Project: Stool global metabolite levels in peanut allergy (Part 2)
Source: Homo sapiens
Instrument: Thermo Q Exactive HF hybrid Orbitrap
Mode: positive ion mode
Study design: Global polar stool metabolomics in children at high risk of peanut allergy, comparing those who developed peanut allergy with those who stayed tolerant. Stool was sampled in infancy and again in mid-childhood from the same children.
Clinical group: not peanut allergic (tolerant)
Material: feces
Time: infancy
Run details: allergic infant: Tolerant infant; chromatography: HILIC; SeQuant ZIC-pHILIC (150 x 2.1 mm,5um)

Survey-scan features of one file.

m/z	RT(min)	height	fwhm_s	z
151.6260	18.47	1.4e5	21	-
174.5965	18.47	1.4e5	10	-
271.1605	18.49	3.1e5	52	-
219.1342	18.51	7.7e5	19	-
213.0989	18.51	2.8e5	35	-
174.5945	18.51	2.6e5	11	-
254.0899	18.51	2.1e5	11	-
133.5844	18.51	2.0e5	26	-
175.0606	18.51	1.7e5	16	-
88.0763	18.53	4.6e5	24	-
386.2299	18.53	4.3e5	34	-
350.2825	18.53	1.7e5	20	-
166.0647	18.53	1.6e5	30	-
214.0914	18.53	1.4e5	24	-
175.1681	18.56	1.5e5	29	-
386.2334	18.58	3.0e5	39	-
266.1621	18.58	2.3e5	36	-
175.2286	18.58	1.4e5	20	-
129.1390	18.60	2.6e5	16	1
175.1036	18.62	5.4e5	9	-
303.1534	18.62	1.6e5	16	-
303.1564	18.62	1.6e5	19	-
219.1086	18.64	4.1e5	29	-
146.1291	18.66	5.1e5	22	-
133.0976	18.66	1.9e5	14	-
171.1132	18.68	2.9e5	102	-
180.0445	18.68	2.1e5	45	-
180.0869	18.68	1.5e5	26	-
175.1870	18.74	5.5e5	14	-
246.1800	18.76	1.5e5	20	-
128.1074	18.76	1.4e5	30	1
175.1031	18.78	3.2e5	10	-
132.1023	18.78	3.1e5	8	-
254.0890	18.78	1.4e5	19	-
132.1216	18.78	1.3e5	8	-
234.0765	18.80	1.8e5	63	1
175.1849	18.83	1.5e5	4	-
76.0764	18.85	4.8e5	21	-
97.9919	18.85	3.8e5	77	-
133.0976	18.85	2.5e5	26	-
112.0874	18.87	4.9e5	31	-
87.1004	18.95	5.5e5	30	-
122.0068	18.95	1.5e5	34	1
116.0712	18.95	1.3e5	55	-
186.9445	18.95	1.3e5	22	1
256.1005	19.02	3.9e5	27	1
73.0849	19.02	1.5e5	26	-
146.9807	19.11	1.8e5	42	-
128.1075	19.13	1.4e5	21	-
147.0800	19.20	2.7e5	8	-
128.1075	19.20	1.5e5	13	-
147.0815	19.24	3.0e5	4	-
146.9810	19.24	1.5e5	6	-
167.0818	19.26	4.2e5	26	1
115.0871	19.26	4.1e5	9	-
358.2017	19.28	2.9e5	21	1
129.1026	19.32	2.1e5	21	-
293.2165	19.32	1.3e5	15	-
319.1606	19.37	6.1e5	24	1
147.1457	19.37	3.6e5	8	-
358.1987	19.37	3.5e5	25	1
148.1102	19.37	3.5e5	18	-
137.1037	19.37	1.3e5	15	-
147.0811	19.39	2.9e5	8	-
319.1512	19.39	1.7e5	18	1
128.1074	19.41	1.4e5	49	-
319.1617	19.43	6.7e5	18	1
191.0770	19.43	5.8e5	27	1
115.0870	19.43	5.5e5	12	-
161.1287	19.43	4.1e5	15	-
319.1483	19.43	1.5e5	27	1
174.1244	19.43	1.4e5	17	-
115.0871	19.54	3.5e5	11	-
102.0919	19.64	6.6e5	28	-
99.0923	19.66	3.9e5	31	-
128.0710	19.69	4.6e5	30	-
234.0778	19.69	2.5e5	60	1
137.9843	19.69	1.4e5	16	-
213.0988	19.69	1.4e5	22	-
246.1266	19.71	5.9e5	15	2
246.1272	19.80	6.3e5	23	-
118.0867	19.80	3.8e5	59	1
234.0780	19.80	1.7e5	16	-
166.0648	19.80	1.3e5	13	-
132.1023	19.84	3.7e5	92	-
173.1653	19.86	2.1e5	57	-
162.0765	19.86	1.8e5	57	-
255.1652	20.10	2.2e5	39	-
116.0711	20.14	2.1e5	61	-
175.0767	20.16	1.7e5	10	-
180.0445	20.22	2.2e5	45	-
197.1011	20.22	1.6e5	6	-
125.0382	20.25	1.3e5	19	-
175.1614	20.27	2.4e5	9	1
175.1603	20.31	2.1e5	19	1
255.0982	20.35	2.4e5	41	-
213.0988	20.35	1.5e5	45	-
197.1013	20.39	2.6e5	14	1
176.1164	20.42	5.8e5	27	-
184.1242	20.44	2.7e5	23	-
163.1332	20.44	2.4e5	107	-
177.1231	20.44	1.3e5	28	-
169.1087	20.46	3.0e5	32	-
175.1612	20.46	2.4e5	10	-
127.0983	20.48	1.6e5	12	-
141.0513	20.52	1.3e5	31	-
189.1793	20.55	1.9e5	53	-
112.0874	20.55	1.4e5	44	-
213.0986	20.61	1.4e5	39	-
214.1299	20.63	3.7e5	19	-
130.0979	20.76	3.7e5	36	-
137.9842	20.76	2.2e5	68	-
127.0983	20.76	2.2e5	21	-
214.1304	20.76	2.1e5	13	-
244.1405	20.81	2.4e5	30	1
244.1412	20.87	1.7e5	14	-
189.1348	20.96	8.0e5	22	1
163.1334	20.96	2.2e5	13	-
132.1023	21.06	3.6e5	45	-
130.0979	21.09	1.7e5	16	-
124.0412	21.09	1.3e5	7	-
125.0383	21.11	1.6e5	9	-
124.0416	21.15	1.5e5	50	-
146.9806	21.26	3.2e5	253	-
141.0513	21.26	1.6e5	40	-
125.0383	21.28	1.9e5	24	-
202.9221	21.50	1.4e5	33	-
213.0989	21.59	1.3e5	37	1
132.1025	21.65	4.0e5	68	-
144.9824	21.79	8.2e5	524	1
162.0765	21.79	1.4e5	210	-
124.0416	21.87	1.3e5	17	-
74.0608	22.01	1.4e5	286	-
202.9220	22.22	1.3e5	40	-
236.1845	22.27	1.7e5	189	-
145.1091	22.31	1.3e5	8	-
147.1131	22.38	1.7e5	29	-
234.0777	22.38	1.4e5	63	-
116.0711	22.38	1.3e5	83	-
166.0648	22.51	1.9e5	329	-
85.0767	22.53	1.5e5	30	-
213.0987	22.53	1.4e5	27	1
104.0711	22.62	5.1e5	438	-
163.1332	22.62	2.7e5	135	-
99.0923	22.62	2.1e5	42	-
147.1131	22.62	1.6e5	58	-
124.0416	22.62	1.5e5	33	-
234.0774	22.64	1.3e5	27	-
236.1842	22.77	1.5e5	18	-
213.0988	22.83	1.3e5	35	-
236.1837	22.92	1.5e5	24	-
132.1022	22.96	3.6e5	321	-
125.0383	22.96	2.3e5	97	-
124.0416	23.08	1.6e5	49	-
137.9842	23.28	2.8e5	264	1
163.1332	23.28	2.5e5	89	-
213.0986	23.28	1.4e5	29	-
234.0769	23.28	1.3e5	55	-
118.0979	23.36	3.8e5	30	-
125.0383	23.45	2.2e5	28	-
236.1844	23.47	1.7e5	30	-
213.0988	23.47	1.3e5	27	-
130.0978	23.58	6.7e5	46	-
124.0415	23.58	1.5e5	23	-
143.0400	23.62	1.3e5	64	-
125.0383	23.64	2.0e5	7	-
213.0986	23.90	1.5e5	26	-
74.0608	23.93	1.4e5	39	-
254.1608	23.95	2.4e5	30	-
236.1835	23.95	1.8e5	93	-
165.0681	23.95	1.3e5	153	-
146.9806	23.97	3.0e5	155	-
234.0777	23.97	1.5e5	46	-
124.0415	23.97	1.5e5	29	-
141.0512	24.06	2.3e5	104	-
254.1615	24.43	1.9e5	29	-
180.0447	24.43	1.6e5	148	-
213.0986	24.43	1.6e5	25	-
234.0771	24.43	1.4e5	28	-
97.9919	24.45	5.9e5	390	-
124.0421	24.45	1.4e5	13	-
125.0383	24.48	2.6e5	68	-
124.0415	24.50	1.6e5	5	-
254.1603	24.54	1.4e5	52	-
124.0416	24.67	1.5e5	13	-
213.0987	24.69	1.5e5	44	-
143.0400	24.72	1.6e5	95	-
124.0416	24.76	1.4e5	21	-
141.0512	24.78	2.3e5	65	-
234.0774	24.78	1.4e5	31	-
236.1837	24.82	1.6e5	14	-
125.0383	24.93	1.9e5	69	-
202.9219	24.93	1.5e5	27	-
186.9444	24.95	3.1e5	312	-
146.1372	24.95	2.1e5	40	-
163.1332	24.98	2.7e5	96	-
234.0774	25.04	1.6e5	16	-
254.1618	25.04	1.5e5	43	-
172.0832	25.06	2.6e5	40	-
236.1837	25.15	2.0e5	32	-
234.0771	25.19	1.5e5	18	-
234.0772	25.47	1.6e5	29	-
143.0400	25.49	1.4e5	46	-
141.0512	25.51	2.0e5	18	-
146.1372	25.51	1.9e5	39	-
236.1840	25.56	2.0e5	38	-
234.0775	25.91	1.8e5	27	1
236.1843	25.97	2.2e5	13	1
213.0988	26.01	1.4e5	35	-
234.0773	26.17	3.1e5	32	-
128.9804	26.21	1.4e5	5	-
274.9090	26.25	1.9e5	28	-
105.0428	26.27	6.0e5	30	-
128.9268	26.27	1.5e5	6	-
128.9798	26.27	1.3e5	4	-
274.9360	26.32	4.8e5	20	1
274.9108	26.32	2.7e5	18	-
318.9011	26.32	1.7e5	22	-
358.9167	26.34	2.1e5	18	-
380.8984	26.34	1.5e5	20	-
296.9181	26.36	5.5e5	18	-
318.8986	26.36	1.8e5	22	-
120.9726	26.38	4.4e5	40	1
157.0838	26.38	2.3e5	14	-
236.1834	26.42	2.0e5	53	1
137.9841	26.44	3.1e5	122	-
128.9805	26.44	1.5e5	13	-
117.0914	26.51	2.3e5	5	-
296.9188	26.51	1.9e5	10	-
234.0774	26.53	2.6e5	20	-
122.0067	26.59	5.0e5	407	-
236.1841	26.59	2.2e5	38	-
234.9186	26.74	1.4e5	14	-
234.0773	26.89	1.5e5	30	-
124.0415	26.91	1.3e5	23	-
236.1840	27.00	2.1e5	37	-
125.0383	27.02	2.1e5	55	-
120.9727	27.15	3.3e5	39	1
119.0400	27.15	1.7e5	57	-
141.0512	27.26	2.4e5	61	-
124.0415	27.26	1.6e5	28	-
84.9119	27.33	2.0e5	18	-
143.0399	27.33	2.0e5	55	-
213.0987	27.46	1.6e5	41	-
236.1834	27.48	1.7e5	47	-
122.9460	27.70	1.4e5	34	-
216.8684	27.73	1.7e5	30	-
137.9806	27.75	2.5e5	18	1
178.8736	27.77	8.2e5	19	-
138.9196	27.79	7.1e5	21	-
79.9905	27.81	5.1e5	25	-
137.9806	27.83	2.4e5	20	-
152.9205	27.88	1.6e5	28	1
216.8673	27.90	1.4e5	25	-
153.9581	27.90	1.3e5	13	-
117.0915	27.98	1.9e5	18	-
125.0383	28.00	1.3e5	14	-
141.0512	28.07	1.8e5	19	-
125.0383	28.18	1.5e5	10	-
236.1842	28.29	2.1e5	48	-
236.1838	28.44	1.9e5	14	-
186.9444	28.53	1.5e5	10	-
236.1840	28.72	2.2e5	30	-
117.0915	28.79	2.3e5	54	-
124.0416	28.90	1.9e5	55	-
180.0449	28.90	1.4e5	17	1
236.1837	29.14	2.2e5	37	-
124.0415	29.16	2.1e5	10	-
182.0240	29.16	1.4e5	84	-
234.0774	29.18	1.8e5	38	-
234.0775	29.38	1.9e5	20	-
124.0416	29.45	2.1e5	14	-
143.0399	29.73	2.7e5	101	-
124.0421	29.84	2.1e5	10	-
